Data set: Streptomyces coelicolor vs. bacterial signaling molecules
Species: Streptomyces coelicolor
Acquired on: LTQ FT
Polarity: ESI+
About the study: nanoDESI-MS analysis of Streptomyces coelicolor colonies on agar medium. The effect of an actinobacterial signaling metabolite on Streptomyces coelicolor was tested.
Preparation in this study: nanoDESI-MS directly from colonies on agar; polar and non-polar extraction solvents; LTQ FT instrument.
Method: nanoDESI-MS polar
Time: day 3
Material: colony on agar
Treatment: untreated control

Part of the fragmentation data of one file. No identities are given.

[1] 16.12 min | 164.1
**Top [> 50 %]** 146.0
**High [20–50 %]** 142.9 / 145.0 / 151.8
**Mid [5–20 %]** 119.9 / 120.9 / 121.9 / 136.0 / 143.6 / 146.9

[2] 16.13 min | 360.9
**Top [> 50 %]** 245.0
**High [20–50 %]** 325.0 / 342.2
**Mid [5–20 %]** 213.9 / 246.1 / 343.1 / 351.2
**Low [≤ 5 %]** 217.0 / 314.2 / 315.0

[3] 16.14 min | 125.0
**Top [> 50 %]** 82.9 / 84.9 / 106.9 / 113.3
**High [20–50 %]** 80.9 / 83.8 / 95.9 / 96.9 / 105.8 / 107.9

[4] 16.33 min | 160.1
**Top [> 50 %]** 112.9
**High [20–50 %]** 114.9
**Mid [5–20 %]** 98.8 / 114.0 / 116.9 / 131.9 / 140.9
**Low [≤ 5 %]** 99.8

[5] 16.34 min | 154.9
**Top [> 50 %]** 135.9 / 137.8
**High [20–50 %]** 94.8 / 111.9 / 137.0
**Mid [5–20 %]** 59.8 / 109.9 / 125.9 / 126.9 / 145.9

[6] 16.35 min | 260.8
**Top [> 50 %]** 201.0
**High [20–50 %]** 243.0
**Mid [5–20 %]** 117.9 / 129.0 / 135.9 / 147.1 / 200.0 / 202.0 / 233.1 / 242.0

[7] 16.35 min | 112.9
**Top [> 50 %]** 99.9 / 108.8
**High [20–50 %]** 83.8 / 94.9 / 100.6
**Mid [5–20 %]** 91.1 / 109.4 / 110.1
**Low [≤ 5 %]** 91.9

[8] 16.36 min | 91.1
**Top [> 50 %]** 58.9
**High [20–50 %]** 80.4
**Mid [5–20 %]** 85.2
**Low [≤ 5 %]** 54.7

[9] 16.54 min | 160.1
**Top [> 50 %]** 112.9
**High [20–50 %]** 114.9
**Mid [5–20 %]** 98.9 / 99.9 / 113.9 / 116.9 / 131.9 / 140.9
**Low [≤ 5 %]** 69.8

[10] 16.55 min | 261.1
**Top [> 50 %]** 201.0
**High [20–50 %]** 243.0
**Mid [5–20 %]** 83.9 / 129.0 / 131.9 / 136.0 / 202.0 / 233.0 / 242.1 / 244.0

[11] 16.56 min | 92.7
**Top [> 50 %]** 80.4 / 84.9
**High [20–50 %]** 71.4 / 83.3 / 83.9 / 89.4
**Mid [5–20 %]** 72.9 / 78.9 / 81.1 / 87.8

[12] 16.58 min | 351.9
**Top [> 50 %]** 319.2 / 333.1
**High [20–50 %]** 254.1 / 290.9 / 320.1 / 321.2 / 334.0 / 342.2
**Mid [5–20 %]** 201.1 / 308.1

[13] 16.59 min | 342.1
**Top [> 50 %]** 257.1 / 320.1
**High [20–50 %]** 312.0 / 319.3 / 333.8
**Mid [5–20 %]** 192.5 / 282.8 / 287.5 / 301.3 / 313.0

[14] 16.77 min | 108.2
**Top [> 50 %]** 80.9
**High [20–50 %]** 78.8 / 80.0 / 93.3 / 98.2
**Mid [5–20 %]** 67.0 / 83.4 / 90.9 / 102.5 / 106.1

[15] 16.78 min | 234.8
**Top [> 50 %]** 166.0 / 207.0
**High [20–50 %]** 109.9 / 162.0
**Mid [5–20 %]** 69.9 / 117.9 / 137.9 / 190.0 / 217.0

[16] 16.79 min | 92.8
**Top [> 50 %]** 80.3 / 84.9
**High [20–50 %]** 71.5 / 89.5
**Mid [5–20 %]** 64.9 / 78.7 / 80.9
**Low [≤ 5 %]** 83.0

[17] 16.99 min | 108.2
**Top [> 50 %]** 79.9 / 80.9 / 92.8 / 98.0
**High [20–50 %]** 67.0 / 78.9 / 84.5 / 93.5 / 96.4 / 98.8

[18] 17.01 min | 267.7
**Top [> 50 %]** 135.9 / 203.0
**High [20–50 %]** 249.0
**Mid [5–20 %]** 164.9 / 204.0 / 209.0 / 224.0 / 250.1

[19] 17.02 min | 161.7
**Top [> 50 %]** 59.9 / 102.9 / 130.0 / 143.0 / 143.9
**High [20–50 %]** 89.8 / 101.9 / 132.9 / 151.4
**Mid [5–20 %]** 114.9

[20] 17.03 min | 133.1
**Top [> 50 %]** 114.9
**High [20–50 %]** 105.0 / 105.9 / 111.0
**Mid [5–20 %]** 132.8
**Low [≤ 5 %]** 86.9

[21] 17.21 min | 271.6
**Top [> 50 %]** 224.9 / 253.1
**High [20–50 %]** 211.0 / 254.1
**Mid [5–20 %]** 212.0 / 228.2 / 239.0 / 252.2 / 255.0 / 257.0

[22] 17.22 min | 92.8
**Top [> 50 %]** 80.4 / 84.8 / 89.4
**High [20–50 %]** 71.5 / 78.7
**Mid [5–20 %]** 59.0 / 79.6 / 81.6 / 83.4 / 84.0

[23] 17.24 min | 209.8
**Top [> 50 %]** 109.9 / 192.0
**High [20–50 %]** 181.0
**Mid [5–20 %]** 164.0 / 166.0 / 182.0 / 191.1
**Low [≤ 5 %]** 136.0 / 150.0

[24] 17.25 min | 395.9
**Top [> 50 %]** 379.3
**High [20–50 %]** 238.1 / 239.1 / 252.1 / 380.3
**Mid [5–20 %]** 161.0 / 175.1 / 253.1 / 362.3 / 377.3

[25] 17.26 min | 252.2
**Top [> 50 %]** 224.0 / 238.0
**High [20–50 %]** 237.0
**Mid [5–20 %]** 135.0 / 144.0 / 185.0 / 207.0 / 225.1 / 234.1 / 235.1

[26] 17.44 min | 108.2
**Top [> 50 %]** 78.9 / 80.9 / 95.8
**High [20–50 %]** 79.9 / 91.9 / 93.0 / 98.5
**Mid [5–20 %]** 66.9 / 97.9 / 102.1

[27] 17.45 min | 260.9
**Top [> 50 %]** 201.0
**High [20–50 %]** 243.0
**Mid [5–20 %]** 117.9 / 128.9 / 131.9 / 135.9 / 202.0 / 233.0 / 242.1 / 244.0

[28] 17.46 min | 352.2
**Top [> 50 %]** 319.1 / 333.1
**High [20–50 %]** 254.1 / 291.0 / 320.1 / 321.2 / 334.1 / 335.1 / 342.2
**Mid [5–20 %]** 201.1

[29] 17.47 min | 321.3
**Top [> 50 %]** 277.2
**Mid [5–20 %]** 119.0 / 165.1 / 183.1 / 201.2 / 202.0 / 251.2 / 275.4 / 303.3
**Low [≤ 5 %]** 291.9

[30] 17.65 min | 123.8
**Top [> 50 %]** 81.8 / 94.9 / 113.3 / 114.1
**High [20–50 %]** 80.9 / 99.8 / 105.9 / 111.4 / 123.4
**Mid [5–20 %]** 82.9

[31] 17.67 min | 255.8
**Top [> 50 %]** 195.0 / 196.0 / 238.0
**High [20–50 %]** 122.9 / 239.1
**Mid [5–20 %]** 194.1 / 197.0 / 213.0 / 237.1
**Low [≤ 5 %]** 246.4

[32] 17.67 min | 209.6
**Top [> 50 %]** 181.0 / 192.0
**High [20–50 %]** 110.0 / 166.0
**Mid [5–20 %]** 124.9 / 163.9 / 182.0 / 191.0
**Low [≤ 5 %]** 83.8 / 152.9

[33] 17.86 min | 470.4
**Top [> 50 %]** 451.3 / 452.2
**High [20–50 %]** 350.2 / 354.1 / 425.2 / 453.2 / 460.5
**Mid [5–20 %]** 341.1 / 426.1 / 434.2

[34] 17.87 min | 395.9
**Top [> 50 %]** 379.3
**High [20–50 %]** 238.0 / 239.1 / 252.1 / 380.3
**Mid [5–20 %]** 240.0 / 253.1 / 362.3 / 377.2 / 378.3

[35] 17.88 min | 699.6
**Top [> 50 %]** 303.2 / 385.2 / 581.4
**High [20–50 %]** 381.3 / 499.4
**Mid [5–20 %]** 267.1 / 319.2 / 386.2 / 515.4 / 582.4

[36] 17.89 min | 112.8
**Top [> 50 %]** 99.9 / 108.8
**High [20–50 %]** 94.8 / 100.5
**Mid [5–20 %]** 82.8 / 83.8 / 90.9 / 101.0 / 109.6

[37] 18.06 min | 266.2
**Top [> 50 %]** 203.0 / 204.9 / 248.1
**High [20–50 %]** 121.9 / 132.0 / 143.9 / 249.0
**Mid [5–20 %]** 148.0 / 221.1 / 247.0

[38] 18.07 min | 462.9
**Top [> 50 %]** 365.2 / 444.1 / 445.2
**High [20–50 %]** 402.0 / 403.1 / 418.1 / 446.1
**Mid [5–20 %]** 366.2 / 419.2 / 432.3

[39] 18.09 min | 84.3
**Top [> 50 %]** 71.8 / 72.4 / 80.7
**High [20–50 %]** 75.0
**Mid [5–20 %]** 55.9 / 62.9 / 67.0 / 73.4 / 81.3 / 81.9

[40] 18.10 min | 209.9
**Top [> 50 %]** 109.9 / 192.0
**High [20–50 %]** 181.0
**Mid [5–20 %]** 164.0 / 166.0 / 182.1
**Low [≤ 5 %]** 191.0

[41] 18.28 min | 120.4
**Top [> 50 %]** 73.8 / 101.8
**Mid [5–20 %]** 57.9 / 58.8 / 59.8 / 72.0 / 72.8 / 92.9 / 102.8

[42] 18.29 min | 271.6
**Top [> 50 %]** 224.9 / 253.1
**High [20–50 %]** 211.0 / 254.1
**Mid [5–20 %]** 212.1 / 213.0 / 228.0 / 239.0 / 255.1 / 257.0

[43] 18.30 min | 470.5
**Top [> 50 %]** 451.2 / 452.2
**High [20–50 %]** 350.2 / 354.2 / 355.1 / 453.2
**Mid [5–20 %]** 379.9 / 425.1 / 426.2 / 434.2

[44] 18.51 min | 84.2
**Top [> 50 %]** 71.8 / 80.9
**High [20–50 %]** 55.9 / 56.9 / 62.8 / 67.0 / 73.0
**Mid [5–20 %]** 72.3 / 75.0 / 84.0

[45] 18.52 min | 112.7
**Top [> 50 %]** 99.9 / 108.8
**High [20–50 %]** 100.6
**Mid [5–20 %]** 83.9 / 90.9 / 94.9 / 109.5
**Low [≤ 5 %]** 91.5 / 92.1

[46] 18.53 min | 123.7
**Top [> 50 %]** 113.4
**High [20–50 %]** 81.8 / 94.8 / 99.8 / 114.3
**Mid [5–20 %]** 69.9 / 82.9 / 106.0 / 110.9 / 111.4

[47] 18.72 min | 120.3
**Top [> 50 %]** 73.8 / 101.9
**High [20–50 %]** 72.9
**Mid [5–20 %]** 58.9 / 59.9 / 71.8
**Low [≤ 5 %]** 57.8 / 107.9

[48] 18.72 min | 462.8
**Top [> 50 %]** 365.3 / 444.1 / 445.1
**High [20–50 %]** 347.0 / 348.1 / 372.2 / 402.1 / 402.9 / 418.3
**Mid [5–20 %]** 453.1

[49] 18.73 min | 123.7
**Top [> 50 %]** 113.5
**High [20–50 %]** 81.9 / 94.9 / 111.2
**Mid [5–20 %]** 80.9 / 82.9 / 99.9 / 104.9 / 106.0 / 114.4

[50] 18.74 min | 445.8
**Top [> 50 %]** 398.8
**High [20–50 %]** 427.3 / 428.2
**Mid [5–20 %]** 265.0 / 326.1 / 338.8 / 355.0 / 400.0 / 426.3 / 435.4

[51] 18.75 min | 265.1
**Top [> 50 %]** 207.0 / 248.1
**High [20–50 %]** 247.0
**Mid [5–20 %]** 135.0 / 150.0 / 196.9 / 199.2 / 219.1 / 246.1
**Low [≤ 5 %]** 236.5

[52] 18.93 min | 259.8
**Top [> 50 %]** 241.0 / 242.0
**High [20–50 %]** 128.9 / 143.9 / 201.1 / 243.1
**Mid [5–20 %]** 117.9 / 213.1 / 215.0 / 249.9

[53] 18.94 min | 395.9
**Top [> 50 %]** 379.3
**High [20–50 %]** 238.1 / 239.1 / 380.2
**Mid [5–20 %]** 161.0 / 252.1 / 253.1 / 362.3 / 377.3
**Low [≤ 5 %]** 232.2

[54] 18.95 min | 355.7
**Top [> 50 %]** 337.1 / 338.1
**High [20–50 %]** 146.9 / 192.2 / 264.9 / 310.2 / 346.0
**Mid [5–20 %]** 209.0 / 226.2 / 312.1

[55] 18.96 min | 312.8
**Top [> 50 %]** 197.0 / 285.0 / 294.1 / 295.0
**High [20–50 %]** 266.0 / 267.1 / 268.0 / 302.6 / 303.2
**Mid [5–20 %]** 281.9

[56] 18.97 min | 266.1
**Top [> 50 %]** 238.2 / 239.1 / 240.2 / 249.0 / 257.9
**High [20–50 %]** 197.2 / 230.0 / 236.8 / 248.2 / 257.1

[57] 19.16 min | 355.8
**Top [> 50 %]** 337.1 / 338.1
**High [20–50 %]** 147.0 / 310.0 / 311.0
**Mid [5–20 %]** 130.0 / 192.1 / 209.0 / 312.3 / 339.2

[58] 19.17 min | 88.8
**Top [> 50 %]** 65.0 / 70.9 / 76.9
**High [20–50 %]** 69.8 / 85.9
**Mid [5–20 %]** 67.9 / 72.0

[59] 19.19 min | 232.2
**Top [> 50 %]** 203.1 / 212.9
**High [20–50 %]** 129.0 / 134.0 / 147.0 / 155.0 / 204.2 / 205.1 / 215.0 / 216.1

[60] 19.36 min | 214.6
**Top [> 50 %]** 196.9
**High [20–50 %]** 155.1 / 196.0
**Mid [5–20 %]** 153.9 / 167.9 / 169.0 / 171.0 / 172.0 / 185.8 / 204.8

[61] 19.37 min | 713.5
**Top [> 50 %]** 303.2 / 385.2 / 395.3 / 595.4
**High [20–50 %]** 319.2 / 401.2 / 513.4 / 596.4
**Mid [5–20 %]** 593.4 / 695.4

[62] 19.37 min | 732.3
**Top [> 50 %]** 613.4 / 714.2
**High [20–50 %]** 319.1 / 320.1 / 411.3 / 412.2 / 530.4 / 612.4 / 713.3 / 715.3

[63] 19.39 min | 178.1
**Top [> 50 %]** 148.9 / 159.9
**High [20–50 %]** 132.9 / 158.9
**Mid [5–20 %]** 118.0 / 130.9 / 133.9 / 149.9 / 160.9 / 167.9

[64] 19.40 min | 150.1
**Top [> 50 %]** 120.9
**High [20–50 %]** 78.9 / 120.1 / 122.1
**Mid [5–20 %]** 96.0 / 110.8 / 117.2 / 132.0 / 133.1 / 142.1

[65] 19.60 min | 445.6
**Top [> 50 %]** 398.8 / 427.1
**High [20–50 %]** 265.0 / 426.1 / 428.1
**Mid [5–20 %]** 314.2 / 330.1 / 338.7 / 355.1 / 429.1

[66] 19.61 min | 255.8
**Top [> 50 %]** 195.0 / 196.0 / 238.0
**High [20–50 %]** 122.9 / 239.1
**Mid [5–20 %]** 194.1 / 197.0 / 213.1 / 221.1 / 237.0

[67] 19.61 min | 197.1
**Top [> 50 %]** 168.0
**Mid [5–20 %]** 125.9 / 167.0 / 169.0
**Low [≤ 5 %]** 97.8 / 124.9

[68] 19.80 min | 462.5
**Top [> 50 %]** 443.1 / 444.1 / 445.1
**High [20–50 %]** 346.1 / 364.2 / 365.1 / 401.1 / 417.1
**Mid [5–20 %]** 348.2 / 418.1

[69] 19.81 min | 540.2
**Top [> 50 %]** 424.2 / 439.2 / 521.2 / 522.2
**High [20–50 %]** 440.2 / 442.2 / 495.1 / 509.0 / 523.2
**Mid [5–20 %]** 479.0

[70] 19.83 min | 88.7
**Top [> 50 %]** 64.9 / 69.9 / 70.9
**High [20–50 %]** 71.9
**Mid [5–20 %]** 86.4
**Low [≤ 5 %]** 61.0 / 65.4 / 77.8
